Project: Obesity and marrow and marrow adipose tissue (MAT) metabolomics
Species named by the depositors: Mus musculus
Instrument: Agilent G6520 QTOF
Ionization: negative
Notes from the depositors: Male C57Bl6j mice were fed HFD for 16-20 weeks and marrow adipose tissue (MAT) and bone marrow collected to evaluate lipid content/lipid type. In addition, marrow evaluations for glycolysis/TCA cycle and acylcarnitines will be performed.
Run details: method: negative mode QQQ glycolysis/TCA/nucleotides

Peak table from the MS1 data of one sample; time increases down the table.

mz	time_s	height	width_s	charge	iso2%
396.869	1208	1.2e3	10	-	-
335.904	1208	1.0e3	7	-	-
256.238	1208	9.7e2	146	-	-
419.213	1208	8.7e2	12	-	-
154.997	1209	1.9e3	20	-	-
257.820	1209	1.6e3	8	-	-
504.299	1209	1.6e3	12	-	-
330.922	1209	1.5e3	11	-	-
255.824	1209	1.3e3	7	-	-
259.924	1209	1.3e3	9	-	-
505.286	1209	1.2e3	7	-	-
311.910	1209	1.1e3	9	-	-
219.847	1209	1.0e3	7	-	-
337.899	1209	9.9e2	8	-	-
338.899	1209	9.7e2	6	-	-
396.866	1210	1.4e3	9	-	-
529.293	1210	1.3e3	24	-	-
515.290	1210	1.3e3	24	-	-
176.046	1210	1.2e3	92	-	-
473.272	1210	1.2e3	7	-	-
514.041	1211	9.1e2	9	-	-
257.928	1212	1.3e3	6	-	-
424.099	1213	8.8e2	20	-	-
130.997	1214	1.4e3	22	-	-
229.010	1214	1.2e3	8	-	-
196.039	1214	1.0e3	5	-	-
451.952	1214	8.7e2	9	-	-
449.955	1214	8.3e2	10	-	-
391.034	1215	1.4e3	10	-	-
405.029	1215	1.0e3	8	-	-
213.002	1216	1.2e3	12	-	-
750.053	1216	8.9e2	4	-	-
502.932	1216	8.4e2	10	-	-
956.080	1217	2.4e3	11	1	-
67.020	1217	1.2e3	21	-	-
842.029	1217	1.1e3	16	-	-
168.995	1217	8.6e2	7	-	-
410.084	1218	2.3e3	22	-	-
168.992	1218	1.2e3	14	-	-
804.042	1219	1.2e3	17	-	-
